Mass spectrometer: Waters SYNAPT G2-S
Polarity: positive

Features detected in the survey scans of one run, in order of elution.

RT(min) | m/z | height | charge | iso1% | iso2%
4.15 | 133.076 | 1.3e3 | - | - | -
4.15 | 124.024 | 7.8e2 | - | - | -
4.15 | 228.170 | 5.7e2 | - | - | -
4.15 | 202.106 | 5.3e2 | - | - | -
4.15 | 216.032 | 5.0e2 | - | - | -
4.15 | 307.200 | 4.6e2 | - | - | -
4.15 | 245.149 | 4.0e2 | - | - | -
4.17 | 148.097 | 1.7e3 | - | - | -
4.17 | 319.201 | 1.0e3 | 1 | 12 | -
4.17 | 562.115 | 6.5e2 | - | - | -
4.17 | 437.102 | 6.0e2 | - | - | -
4.17 | 209.127 | 4.7e2 | - | - | -
4.17 | 262.036 | 4.1e2 | - | - | -
4.17 | 184.096 | 4.1e2 | - | - | -
4.19 | 262.164 | 1.5e3 | - | - | -
4.19 | 241.154 | 1.1e3 | - | - | -
4.19 | 273.006 | 9.6e2 | - | - | -
4.19 | 279.133 | 7.3e2 | - | - | -
4.19 | 187.074 | 6.7e2 | - | - | -
4.19 | 111.056 | 6.6e2 | - | - | -
4.19 | 181.060 | 6.0e2 | - | - | -
4.19 | 514.531 | 5.1e2 | - | - | -
4.19 | 142.086 | 4.5e2 | - | - | -
4.20 | 414.001 | 1.7e3 | - | - | -
4.20 | 330.059 | 1.5e3 | - | - | -
4.20 | 145.050 | 7.1e2 | - | - | -
4.20 | 789.047 | 6.3e2 | - | - | -
4.20 | 114.091 | 5.1e2 | - | - | -
4.20 | 206.102 | 4.4e2 | - | - | -
4.22 | 427.135 | 1.6e3 | - | - | -
4.22 | 539.019 | 1.2e3 | - | - | -
4.22 | 163.977 | 1.1e3 | - | - | -
4.22 | 225.122 | 7.3e2 | - | - | -
4.22 | 461.105 | 3.9e2 | - | - | -
4.24 | 176.011 | 2.2e3 | - | - | -
4.24 | 132.021 | 1.4e3 | - | - | -
4.24 | 307.045 | 8.7e2 | - | - | -
4.24 | 212.068 | 8.0e2 | - | - | -
4.24 | 196.073 | 5.0e2 | - | - | -
4.24 | 337.089 | 4.0e2 | - | - | -
4.25 | 625.848 | 1.4e3 | - | - | -
4.25 | 288.013 | 9.7e2 | - | - | -
4.25 | 378.981 | 7.1e2 | - | - | -
4.25 | 227.967 | 6.7e2 | - | - | -
4.25 | 216.977 | 6.3e2 | - | - | -
4.25 | 255.004 | 5.0e2 | - | - | -
4.27 | 462.879 | 1.9e3 | - | - | -
4.27 | 392.905 | 1.3e3 | - | - | -
4.27 | 278.950 | 1.2e3 | 1 | 21 | 41
4.27 | 821.803 | 1.0e3 | - | - | -
4.27 | 760.805 | 1.0e3 | - | - | -
4.27 | 421.922 | 9.3e2 | - | - | -
4.27 | 323.946 | 8.2e2 | - | - | -
4.27 | 179.982 | 7.0e2 | - | - | -
4.27 | 401.883 | 5.9e2 | - | - | -
4.27 | 675.839 | 4.5e2 | - | - | -
4.27 | 205.928 | 4.5e2 | - | - | -
4.27 | 464.874 | 4.1e2 | - | - | -
4.29 | 176.875 | 2.1e3 | - | - | -
4.29 | 597.835 | 1.6e3 | - | - | -
4.29 | 715.852 | 1.2e3 | 1 | 32 | 61
4.29 | 617.873 | 8.9e2 | - | - | -
4.29 | 499.859 | 8.8e2 | - | - | -
4.29 | 790.794 | 7.1e2 | - | - | -
4.29 | 610.851 | 5.7e2 | - | - | -
4.29 | 372.828 | 5.6e2 | - | - | -
4.29 | 465.090 | 5.6e2 | - | - | -
4.29 | 669.865 | 5.2e2 | - | - | -
4.29 | 512.873 | 5.1e2 | - | - | -
4.29 | 178.873 | 4.9e2 | - | - | -
4.29 | 588.858 | 4.2e2 | - | - | -
4.31 | 376.929 | 5.2e2 | - | - | -
4.31 | 544.843 | 4.2e2 | - | - | -
4.31 | 642.816 | 4.2e2 | - | - | -
4.33 | 666.757 | 7.3e2 | - | - | -
4.33 | 793.788 | 7.2e2 | - | - | -
4.33 | 568.781 | 5.7e2 | - | - | -
4.35 | 265.111 | 1.4e3 | - | - | -
4.35 | 300.911 | 7.1e2 | - | - | -
4.35 | 293.029 | 5.5e2 | - | - | -
4.35 | 376.926 | 4.4e2 | - | - | -
4.37 | 764.733 | 7.8e2 | - | - | -
4.39 | 337.894 | 4.8e2 | - | - | -
4.39 | 338.888 | 4.3e2 | - | - | -
4.40 | 435.868 | 3.9e2 | - | - | -
4.42 | 533.846 | 2.1e3 | - | - | -
4.42 | 766.732 | 4.2e2 | - | - | -
4.42 | 792.795 | 4.1e2 | - | - | -
4.47 | 534.841 | 1.9e3 | - | - | -
4.47 | 238.913 | 1.9e3 | - | - | -
4.51 | 398.889 | 9.1e2 | - | - | -
4.51 | 695.879 | 8.4e2 | - | - | -
4.51 | 697.812 | 6.4e2 | - | - | -
4.51 | 498.863 | 6.0e2 | - | - | -
4.51 | 696.816 | 5.8e2 | - | - | -
4.51 | 754.882 | 5.1e2 | - | - | -
4.51 | 303.907 | 4.9e2 | - | - | -
4.51 | 656.902 | 4.8e2 | - | - | -
4.51 | 668.757 | 4.0e2 | - | - | -
4.52 | 198.052 | 1.8e3 | - | - | -
